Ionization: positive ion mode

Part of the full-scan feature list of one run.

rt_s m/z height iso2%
448 186.961 4.7e1 -
448 158.008 3.0e1 -
449 112.021 3.2e1 -
449 115.971 1.9e1 -
450 186.956 3.4e1 -
450 294.119 2.5e1 -
451 279.085 1.9e1 -
451 147.120 8.1e1 -
452 323.074 8.1e1 -
452 285.057 3.3e1 -
452 843.185 1.5e1 -
452 111.992 2.4e1 -
452 123.122 2.2e1 -
452 139.995 1.7e1 -
452 130.008 1.6e1 -
453 612.261 8.2e1 -
453 100.512 1.5e1 -
453 613.260 6.0e1 -
453 583.308 2.4e1 -
453 110.022 2.3e1 -
454 107.089 1.5e1 -
454 779.253 1.9e1 -
455 167.143 4.5e1 -
455 722.358 2.6e1 -
455 133.103 5.9e1 -
455 313.228 3.6e1 -
455 1045.572 3.3e1 -
455 1101.464 2.5e1 -
455 365.166 2.2e1 -
456 348.263 7.6e1 -
456 171.105 4.5e1 -
456 426.148 4.5e1 -
456 723.357 3.1e1 -
456 158.002 1.7e1 -
456 1097.462 6.4e1 -
456 625.432 6.3e1 -
456 607.421 5.7e1 -
456 135.119 5.5e1 -
456 151.113 4.5e1 -
456 259.200 3.9e1 -
456 1099.469 3.1e1 -
456 711.356 2.1e1 -
456 662.461 1.6e1 -
457 362.276 6.0e1 -
457 699.376 4.5e1 -
457 1100.467 4.5e1 -
457 376.287 4.4e1 -
457 596.270 3.7e1 -
457 107.093 1.8e1 -
457 583.300 1.7e1 -
457 367.135 4.8e1 -
457 389.146 4.3e1 -
457 259.203 3.6e1 -
457 186.956 2.2e1 -
457 427.162 1.7e1 -
458 165.130 4.1e1 -
458 123.118 1.7e1 -
459 601.282 6.0e1 -
459 112.021 2.6e1 -
460 569.321 4.3e1 -
461 107.091 1.7e1 -
462 105.075 4.3e1 -
462 310.080 3.6e1 -
462 268.069 3.5e1 -
462 215.162 2.7e1 -
462 487.210 7.5e1 -
462 137.134 7.0e1 -
462 749.248 6.2e1 -
462 133.107 5.9e1 -
462 135.118 5.2e1 -
462 121.103 4.6e1 -
462 452.201 4.6e1 -
462 752.246 3.1e1 -
462 109.105 3.0e1 -
462 167.146 2.8e1 -
462 504.184 2.6e1 -
462 762.255 1.8e1 -
462 181.153 1.6e1 -
463 119.091 7.6e1 -
463 237.140 6.3e1 -
463 480.213 5.7e1 -
463 121.107 4.4e1 -
463 123.086 2.4e1 -
463 272.075 2.3e1 -
466 112.019 3.2e1 -
467 115.968 1.8e1 -
469 128.958 5.6e1 -
470 351.206 2.6e1 -
470 110.022 2.2e1 -
472 552.293 4.4e1 -
472 158.005 3.3e1 -
472 293.205 2.3e1 -
472 112.967 1.6e1 -
473 112.022 3.3e1 -
473 130.014 2.0e1 -
475 275.195 3.4e1 -
475 169.981 1.6e1 -
475 311.216 1.5e1 -
476 112.964 1.5e1 -
476 115.969 1.7e1 -
477 128.957 5.8e1 -
477 110.024 2.2e1 -
477 158.003 3.1e1 -
477 111.991 1.9e1 -
478 130.969 6.3e1 -
478 186.955 4.5e1 -
479 115.973 2.0e1 -
479 154.972 1.8e1 -
481 241.875 1.5e1 -
483 130.013 1.8e1 -
484 186.960 4.4e1 -
484 169.975 1.7e1 -
484 115.972 1.8e1 -
484 111.524 1.6e1 -
486 186.955 3.9e1 -
487 171.997 1.7e1 -
487 569.117 2.1e1 -
489 130.970 6.3e1 -
489 113.969 6.2e1 -
489 569.130 2.7e1 -
490 149.025 2.8e1 -
490 139.991 2.1e1 -
491 112.021 3.9e1 -
495 128.954 4.6e1 -
495 154.991 2.1e1 -
495 171.995 1.7e1 -
495 115.968 1.7e1 -
496 228.194 5.6e1 -
496 141.961 4.1e1 -
497 110.023 2.5e1 -
498 228.190 6.7e1 -
499 275.196 2.4e1 -
499 112.019 4.5e1 -
499 250.174 1.9e1 -
501 158.004 3.1e1 -
502 141.965 4.9e1 -
502 112.965 1.6e1 -
503 186.957 4.6e1 -
504 353.216 3.8e1 -
504 158.002 3.1e1 -
506 169.977 1.9e1 -
507 100.515 1.9e1 -
509 158.007 2.9e1 -
510 115.971 1.9e1 -
510 186.955 4.8e1 -
510 154.987 1.8e1 -
511 111.989 2.2e1 -
511 169.983 1.6e1 -
512 130.971 6.3e1 -
512 139.992 1.8e1 -
512 112.021 4.1e1 -
513 128.956 5.4e1 -
513 154.992 1.8e1 -
516 241.884 1.9e1 -
516 130.013 1.8e1 -
517 503.210 3.0e1 -
518 115.971 2.3e1 -
519 128.953 4.6e1 -
519 102.024 1.9e1 -
520 169.978 1.6e1 -
520 130.972 5.4e1 -
520 128.957 4.8e1 -
523 139.992 2.7e1 -
524 158.005 3.1e1 -
524 154.995 1.9e1 -
524 156.973 1.7e1 -
525 128.955 5.7e1 -
526 536.307 2.7e1 -
526 111.986 2.2e1 -
526 158.002 3.1e1 -
527 141.966 4.6e1 -
528 274.269 1.5e1 -
528 115.968 2.1e1 -
530 139.993 1.6e1 -
532 169.981 2.5e1 -
533 158.006 3.4e1 -
533 141.959 3.3e1 -
533 288.282 2.6e1 -
533 111.991 2.4e1 -
534 476.251 6.0e1 -
535 112.965 2.1e1 -
535 221.151 2.1e1 -
536 293.201 2.0e1 -
536 115.971 2.0e1 -
537 128.955 5.3e1 -
537 518.293 4.1e1 -
538 154.990 1.6e1 -
538 186.955 4.8e1 -
538 139.991 2.1e1 -
539 115.967 2.3e1 -
539 130.012 2.2e1 -
540 141.967 4.2e1 -
540 102.018 2.0e1 -
541 291.187 2.9e1 -
542 139.989 1.8e1 -
543 111.991 2.2e1 -
544 790.317 6.7e1 -
545 474.224 7.7e1 -
545 389.164 5.5e1 -
545 158.001 3.1e1 -
545 366.026 2.3e1 -
545 489.088 1.6e1 -
546 487.079 3.2e1 -
546 235.002 1.7e1 -
547 147.065 2.4e1 -
547 128.957 3.8e1 -
547 141.961 3.3e1 -
548 425.112 6.1e1 -
548 489.081 2.0e1 -
549 487.072 3.7e1 -
549 440.057 1.9e1 -
549 323.036 1.6e1 -
549 369.152 4.6e1 -
549 534.290 1.7e1 -
550 584.713 1.8e1 -
552 111.990 2.1e1 -
552 130.009 2.0e1 -
553 288.283 6.9e1 -
554 100.514 2.4e1 -
555 241.881 1.9e1 -
555 186.959 4.9e1 -
555 141.964 4.5e1 -
556 110.023 2.8e1 -
556 563.701 1.8e1 -
557 139.991 2.5e1 -
560 115.971 1.9e1 -
560 275.191 3.0e1 -
562 184.984 1.5e1 -
563 141.965 4.5e1 -
564 113.969 6.3e1 -
564 275.196 2.9e1 -
564 130.013 1.7e1 -
565 100.512 1.6e1 -
565 182.980 1.6e1 -
570 128.956 4.6e1 -
570 316.272 1.7e1 -
571 111.986 2.1e1 -
573 186.960 3.8e1 -
575 139.989 2.4e1 -
575 169.981 1.7e1 -
577 110.024 3.0e1 -
577 139.992 2.2e1 -
577 111.524 1.5e1 -
578 111.989 2.3e1 -
579 130.011 2.0e1 -
579 186.965 3.4e1 -
581 130.971 5.0e1 -
581 194.114 2.2e1 -
582 100.515 2.3e1 -
582 111.526 1.6e1 -
582 194.117 2.5e1 -
583 115.970 2.1e1 -
584 293.199 3.1e1 -
585 112.021 5.3e1 -
585 953.034 2.4e1 -
585 115.968 1.9e1 -
587 1179.035 5.5e1 -
587 944.034 5.3e1 -
587 128.956 5.1e1 -
587 948.054 2.1e1 -
587 943.216 1.9e1 -
587 954.824 1.8e1 -
588 1179.281 8.2e1 -
588 943.636 6.2e1 -
588 943.426 5.3e1 -
588 943.827 5.3e1 -
588 954.603 2.6e1 -
588 947.223 2.2e1 -
588 955.418 1.7e1 -
588 953.426 5.1e1 -
588 186.960 4.6e1 -
588 947.627 3.0e1 -
588 1183.285 2.5e1 -
588 946.840 2.3e1 -
588 1184.550 2.0e1 -
589 953.230 5.2e1 -
589 1191.287 5.1e1 -
589 953.024 4.2e1 -
589 1191.037 4.1e1 -
589 1178.784 2.6e1 -
589 957.993 1.9e1 -
589 1184.307 1.8e1 -
590 944.444 2.6e1 -
590 101.078 1.5e1 -
590 158.004 3.0e1 -
591 100.513 2.2e1 -
591 111.987 1.8e1 -
591 130.017 1.5e1 -
592 141.967 4.5e1 -
593 154.995 1.8e1 -
594 275.195 3.3e1 -
595 111.524 2.2e1 -
595 141.963 4.6e1 -
598 143.964 1.8e1 -
599 112.022 4.8e1 -
599 158.004 3.0e1 -
600 128.954 4.4e1 -
603 128.959 3.5e1 -
603 461.247 2.1e1 -
603 415.196 5.6e1 -
603 186.959 3.4e1 -
603 115.973 2.1e1 -
604 460.251 5.4e1 -
604 446.227 3.8e1 -
604 158.007 2.9e1 -
604 596.289 2.0e1 -
606 460.243 6.8e1 -
606 446.238 5.8e1 -
606 437.173 4.6e1 -
606 241.878 2.0e1 -
607 447.230 2.1e1 -
608 158.003 3.0e1 -
608 111.987 1.9e1 -
609 110.023 2.9e1 -
609 135.123 1.5e1 -
610 318.285 7.0e1 -
610 139.990 3.6e1 -
611 130.971 3.9e1 -
611 130.015 1.6e1 -
612 110.021 2.8e1 -
612 100.514 2.4e1 -
612 360.295 5.6e1 -
612 135.119 3.3e1 -
613 346.283 7.8e1 -
613 141.961 4.1e1 -
613 191.180 2.6e1 -
615 253.040 1.6e1 -
615 515.302 2.4e1 -
616 110.024 2.1e1 -
616 366.629 1.5e1 -
617 705.275 2.2e1 -
617 1032.455 3.8e1 -
617 277.207 2.5e1 -
617 295.213 2.5e1 -
618 191.178 2.6e1 -
618 112.521 1.5e1 -
619 169.980 1.5e1 -
620 404.319 6.2e1 -
620 341.256 1.6e1 -
621 404.313 6.2e1 -
621 732.237 4.1e1 -
621 139.991 3.1e1 -
621 715.291 1.5e1 -
621 368.127 5.2e1 -
621 571.204 4.2e1 -
621 704.788 2.8e1 -
621 733.250 2.5e1 -
621 615.248 1.8e1 -
622 705.289 8.0e1 -
622 677.325 6.3e1 -
622 366.130 5.6e1 -
622 336.248 3.3e1 -
623 140.999 2.0e1 -
623 111.989 1.5e1 -
624 158.963 8.2e1 -
624 1209.784 2.1e1 -
624 405.309 1.7e1 -
624 1210.049 1.7e1 -
625 100.512 2.2e1 -
625 382.248 3.1e1 -
625 111.993 1.6e1 -
626 404.319 5.7e1 -
626 158.002 2.7e1 -
626 100.515 2.2e1 -
626 130.011 1.9e1 -
627 154.993 1.7e1 -
627 110.022 3.0e1 -
628 1032.435 2.0e1 -
628 184.987 1.9e1 -
629 141.962 2.8e1 -
630 111.523 1.9e1 -
630 1048.483 1.7e1 -
630 1048.441 1.6e1 -
631 540.276 3.3e1 -
631 181.118 1.8e1 -
631 492.245 4.9e1 -
631 412.191 1.8e1 -
631 572.210 1.7e1 -
632 243.208 3.8e1 -
632 452.214 3.6e1 -
632 516.289 3.2e1 -
632 115.968 2.1e1 -
633 704.284 5.2e1 -
633 1375.599 3.5e1 -
633 460.245 2.2e1 -
633 139.989 2.1e1 -
633 186.955 2.0e1 -
633 426.239 1.6e1 -
634 100.515 2.3e1 -
635 1045.466 1.5e1 -
635 480.281 3.8e1 -
635 128.955 3.2e1 -
635 229.138 2.0e1 -
636 293.204 7.4e1 -
636 426.251 4.5e1 -
636 728.226 3.0e1 -
636 571.208 2.7e1 -
636 731.734 2.2e1 -
636 617.240 1.6e1 -
637 367.628 5.0e1 -
